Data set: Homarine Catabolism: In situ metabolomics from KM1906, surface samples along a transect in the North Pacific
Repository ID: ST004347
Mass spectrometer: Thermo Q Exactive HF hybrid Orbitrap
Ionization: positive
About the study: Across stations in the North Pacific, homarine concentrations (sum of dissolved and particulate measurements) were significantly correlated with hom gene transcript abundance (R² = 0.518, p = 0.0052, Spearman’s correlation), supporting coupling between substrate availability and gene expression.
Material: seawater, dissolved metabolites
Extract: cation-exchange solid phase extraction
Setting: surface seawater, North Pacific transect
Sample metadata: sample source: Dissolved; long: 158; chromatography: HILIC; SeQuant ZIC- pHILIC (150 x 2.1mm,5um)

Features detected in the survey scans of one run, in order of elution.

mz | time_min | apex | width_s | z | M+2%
167.082 | 4.30 | 1.8e4 | 4 | - | -
227.298 | 4.30 | 1.7e4 | 13 | - | -
437.345 | 4.31 | 1.5e4 | 11 | - | -
112.040 | 4.33 | 3.9e4 | 28 | - | -
356.279 | 4.33 | 1.8e4 | 30 | - | -
80.948 | 4.33 | 1.7e4 | 7 | - | -
358.234 | 4.33 | 1.6e4 | 32 | - | -
109.065 | 4.33 | 1.5e4 | 22 | - | -
185.154 | 4.34 | 1.7e4 | 20 | - | -
160.023 | 4.34 | 1.5e4 | 16 | - | -
202.144 | 4.34 | 1.5e4 | 46 | - | -
196.080 | 4.36 | 1.7e4 | 10 | - | -
143.054 | 4.37 | 3.2e4 | 23 | - | -
218.073 | 4.39 | 2.4e4 | 48 | - | -
382.149 | 4.39 | 1.7e4 | 22 | - | -
197.154 | 4.39 | 1.5e4 | 33 | - | -
384.157 | 4.40 | 3.9e4 | 31 | - | -
104.037 | 4.40 | 2.0e4 | 14 | - | -
230.085 | 4.40 | 1.9e4 | 13 | - | -
416.373 | 4.40 | 1.7e4 | 31 | - | -
113.060 | 4.40 | 1.7e4 | 23 | - | -
167.082 | 4.40 | 1.5e4 | 6 | - | -
405.135 | 4.45 | 5.9e4 | 31 | - | -
273.254 | 4.45 | 2.0e4 | 87 | - | -
227.212 | 4.45 | 1.7e4 | 40 | - | -
144.102 | 4.45 | 1.5e4 | 12 | - | -
316.285 | 4.45 | 1.5e4 | 36 | - | -
469.938 | 4.47 | 1.6e4 | 21 | - | -
129.091 | 4.48 | 1.7e4 | 17 | - | -
164.971 | 4.48 | 1.6e4 | 16 | - | -
140.959 | 4.48 | 1.5e4 | 6 | - | -
150.055 | 4.50 | 1.9e4 | 37 | - | -
275.277 | 4.50 | 1.8e4 | 26 | - | -
133.064 | 4.50 | 1.5e4 | 23 | - | -
134.118 | 4.51 | 1.9e4 | 34 | - | -
142.004 | 4.51 | 1.6e4 | 7 | - | -
127.074 | 4.56 | 4.3e4 | 4 | - | -
187.999 | 4.56 | 1.9e4 | 24 | - | -
356.880 | 4.56 | 1.6e4 | 35 | - | -
127.112 | 4.56 | 1.6e4 | 15 | - | -
140.011 | 4.56 | 1.6e4 | 7 | - | -
157.122 | 4.56 | 1.5e4 | 22 | - | -
141.074 | 4.58 | 3.0e4 | 7 | - | -
140.071 | 4.58 | 2.9e4 | 27 | - | -
274.093 | 4.58 | 1.6e4 | 22 | - | -
131.162 | 4.58 | 1.5e4 | 14 | - | -
60.058 | 4.59 | 1.8e4 | 33 | - | -
208.118 | 4.61 | 2.0e4 | 27 | - | -
105.070 | 4.61 | 1.8e4 | 34 | - | -
163.050 | 4.62 | 3.7e4 | 28 | - | -
130.109 | 4.62 | 2.0e4 | 15 | - | -
71.050 | 4.62 | 1.8e4 | 12 | - | -
185.117 | 4.62 | 1.7e4 | 31 | - | -
425.267 | 4.62 | 1.6e4 | 12 | - | -
408.368 | 4.62 | 1.5e4 | 10 | - | -
168.065 | 4.62 | 1.5e4 | 18 | - | -
105.045 | 4.64 | 3.7e4 | 58 | - | -
273.975 | 4.65 | 2.0e4 | 49 | - | -
164.971 | 4.65 | 1.5e4 | 14 | - | -
284.295 | 4.68 | 1.7e4 | 32 | - | -
68.025 | 4.68 | 1.6e4 | 10 | - | -
165.139 | 4.72 | 2.0e4 | 40 | - | -
228.123 | 4.72 | 1.9e4 | 55 | - | -
469.938 | 4.72 | 1.7e4 | 15 | - | -
88.022 | 4.72 | 1.6e4 | 27 | - | -
81.070 | 4.72 | 1.5e4 | 11 | - | -
264.159 | 4.73 | 1.7e4 | 60 | - | -
63.064 | 4.73 | 1.5e4 | 20 | - | -
246.134 | 4.75 | 2.7e4 | 34 | - | -
97.042 | 4.75 | 1.6e4 | 18 | - | -
188.128 | 4.76 | 1.9e4 | 40 | - | -
121.101 | 4.76 | 1.8e4 | 12 | - | -
533.280 | 4.76 | 1.6e4 | 12 | - | -
186.008 | 4.76 | 1.5e4 | 17 | - | -
198.112 | 4.76 | 1.5e4 | 18 | - | -
170.154 | 4.78 | 1.8e4 | 45 | - | -
104.107 | 4.78 | 1.8e4 | 46 | - | -
111.044 | 4.78 | 1.5e4 | 5 | - | -
227.302 | 4.79 | 2.0e4 | 91 | - | -
416.373 | 4.79 | 1.9e4 | 20 | - | -
127.112 | 4.79 | 1.7e4 | 13 | - | -
141.113 | 4.81 | 6.4e4 | 7 | - | -
146.081 | 4.81 | 2.5e4 | 68 | - | -
200.128 | 4.81 | 2.4e4 | 64 | - | -
208.170 | 4.81 | 2.3e4 | 80 | - | -
208.181 | 4.81 | 1.8e4 | 32 | - | -
143.107 | 4.81 | 1.7e4 | 35 | - | -
234.134 | 4.81 | 1.6e4 | 60 | - | -
312.229 | 4.82 | 3.0e4 | 39 | - | -
73.040 | 4.82 | 1.6e4 | 17 | - | -
184.038 | 4.87 | 1.9e4 | 32 | - | -
330.264 | 4.87 | 1.9e4 | 20 | - | -
216.020 | 4.89 | 4.1e4 | 19 | - | -
404.032 | 4.89 | 2.6e4 | 38 | - | -
141.047 | 4.90 | 5.5e4 | 29 | - | -
570.843 | 4.90 | 2.0e4 | 15 | - | -
189.148 | 4.90 | 1.7e4 | 35 | - | -
350.326 | 4.90 | 1.6e4 | 14 | - | -
148.993 | 4.92 | 3.7e4 | 32 | - | -
131.162 | 4.92 | 2.3e4 | 20 | - | -
194.997 | 4.92 | 1.8e4 | 122 | - | -
366.373 | 4.92 | 1.7e4 | 27 | - | -
183.102 | 4.92 | 1.6e4 | 17 | - | -
257.153 | 4.95 | 6.1e4 | 24 | - | -
154.119 | 4.95 | 4.0e4 | 19 | - | -
100.040 | 4.95 | 2.5e4 | 39 | - | -
123.941 | 4.95 | 2.2e4 | 17 | - | -
251.985 | 4.95 | 2.1e4 | 170 | - | -
182.118 | 4.95 | 1.7e4 | 36 | - | -
262.172 | 4.95 | 1.6e4 | 13 | - | -
123.055 | 4.95 | 1.6e4 | 26 | - | -
192.944 | 4.96 | 5.4e4 | 35 | - | -
300.998 | 4.96 | 4.5e4 | 28 | - | -
158.081 | 4.96 | 2.0e4 | 46 | - | -
151.111 | 4.96 | 1.9e4 | 26 | - | -
141.983 | 4.96 | 1.8e4 | 26 | - | -
131.043 | 4.98 | 3.9e4 | 20 | - | -
378.905 | 4.98 | 2.3e4 | 18 | - | -
216.159 | 4.98 | 1.7e4 | 23 | - | -
460.269 | 4.98 | 1.6e4 | 7 | - | -
211.169 | 4.98 | 1.6e4 | 9 | - | -
149.117 | 4.98 | 1.5e4 | 20 | - | -
111.081 | 4.98 | 1.5e4 | 42 | - | -
124.112 | 4.98 | 1.5e4 | 19 | - | -
485.865 | 4.99 | 1.9e4 | 22 | - | -
160.097 | 5.01 | 2.3e4 | 108 | - | -
362.900 | 5.01 | 2.2e4 | 31 | - | -
154.086 | 5.03 | 1.9e4 | 65 | - | -
371.327 | 5.03 | 1.7e4 | 38 | - | -
256.165 | 5.04 | 2.9e4 | 60 | - | -
425.267 | 5.06 | 2.2e4 | 26 | - | -
142.004 | 5.06 | 1.6e4 | 19 | - | -
129.066 | 5.06 | 1.6e4 | 15 | - | -
135.096 | 5.07 | 6.9e4 | 7 | - | -
210.076 | 5.07 | 1.5e4 | 7 | - | -
385.975 | 5.09 | 1.9e4 | 26 | - | -
123.941 | 5.10 | 2.2e4 | 21 | - | -
134.090 | 5.12 | 5.8e4 | 8 | - | -
130.065 | 5.12 | 1.6e4 | 14 | - | -
427.108 | 5.13 | 2.5e4 | 32 | - | -
186.112 | 5.13 | 1.6e4 | 27 | - | -
107.061 | 5.15 | 4.1e4 | 20 | - | -
120.056 | 5.15 | 3.6e4 | 19 | - | -
111.067 | 5.15 | 3.1e4 | 30 | - | -
123.055 | 5.15 | 2.4e4 | 18 | - | -
111.044 | 5.15 | 1.7e4 | 11 | - | -
304.176 | 5.15 | 1.6e4 | 18 | - | -
216.066 | 5.15 | 1.5e4 | 5 | - | -
285.200 | 5.16 | 5.3e4 | 40 | - | -
96.056 | 5.16 | 4.3e4 | 19 | - | -
144.077 | 5.16 | 2.5e4 | 21 | - | -
552.871 | 5.16 | 2.1e4 | 11 | - | -
106.065 | 5.16 | 2.1e4 | 10 | - | -
180.982 | 5.16 | 1.8e4 | 23 | - | -
302.305 | 5.16 | 1.8e4 | 56 | - | -
416.373 | 5.16 | 1.8e4 | 30 | - | -
70.041 | 5.16 | 1.7e4 | 6 | - | -
388.212 | 5.18 | 2.8e4 | 61 | - | -
340.348 | 5.18 | 2.2e4 | 34 | - | -
113.071 | 5.18 | 2.1e4 | 29 | - | -
255.075 | 5.18 | 1.9e4 | 33 | - | -
105.070 | 5.18 | 1.8e4 | 15 | - | -
127.112 | 5.18 | 1.8e4 | 14 | - | -
136.076 | 5.18 | 1.7e4 | 18 | - | -
226.053 | 5.20 | 3.6e4 | 18 | - | -
137.057 | 5.20 | 2.0e4 | 6 | - | -
399.891 | 5.20 | 1.7e4 | 7 | - | -
138.091 | 5.20 | 1.7e4 | 46 | - | -
209.154 | 5.20 | 1.7e4 | 12 | - | -
185.117 | 5.20 | 1.7e4 | 28 | - | -
230.085 | 5.20 | 1.5e4 | 21 | - | -
182.105 | 5.21 | 3.1e4 | 14 | - | -
456.883 | 5.21 | 2.4e4 | 25 | - | -
214.984 | 5.21 | 1.6e4 | 6 | - | -
330.264 | 5.21 | 1.6e4 | 15 | - | -
230.065 | 5.21 | 1.6e4 | 7 | - | -
133.084 | 5.23 | 4.8e4 | 35 | - | -
319.055 | 5.23 | 4.5e4 | 43 | - | -
180.096 | 5.23 | 4.4e4 | 22 | - | -
277.922 | 5.23 | 3.4e4 | 36 | - | -
166.080 | 5.23 | 2.3e4 | 17 | - | -
227.200 | 5.23 | 1.9e4 | 51 | - | -
150.091 | 5.23 | 1.7e4 | 4 | - | -
104.037 | 5.23 | 1.7e4 | 30 | - | -
193.095 | 5.23 | 1.5e4 | 7 | - | -
421.335 | 5.23 | 1.5e4 | 7 | - | -
332.186 | 5.24 | 2.9e4 | 35 | - | -
360.180 | 5.24 | 2.6e4 | 21 | - | -
134.096 | 5.24 | 1.5e4 | 17 | - | -
482.405 | 5.26 | 1.8e4 | 43 | - | -
394.353 | 5.26 | 1.8e4 | 23 | - | -
355.934 | 5.26 | 1.7e4 | 73 | - | -
356.279 | 5.26 | 1.6e4 | 27 | - | -
114.128 | 5.26 | 1.5e4 | 7 | - | -
147.080 | 5.27 | 2.7e4 | 12 | - | -
212.165 | 5.27 | 1.7e4 | 16 | - | -
159.030 | 5.29 | 2.4e4 | 78 | - | -
142.004 | 5.29 | 1.9e4 | 13 | - | -
161.092 | 5.29 | 1.9e4 | 17 | - | -
234.134 | 5.29 | 1.7e4 | 16 | - | -
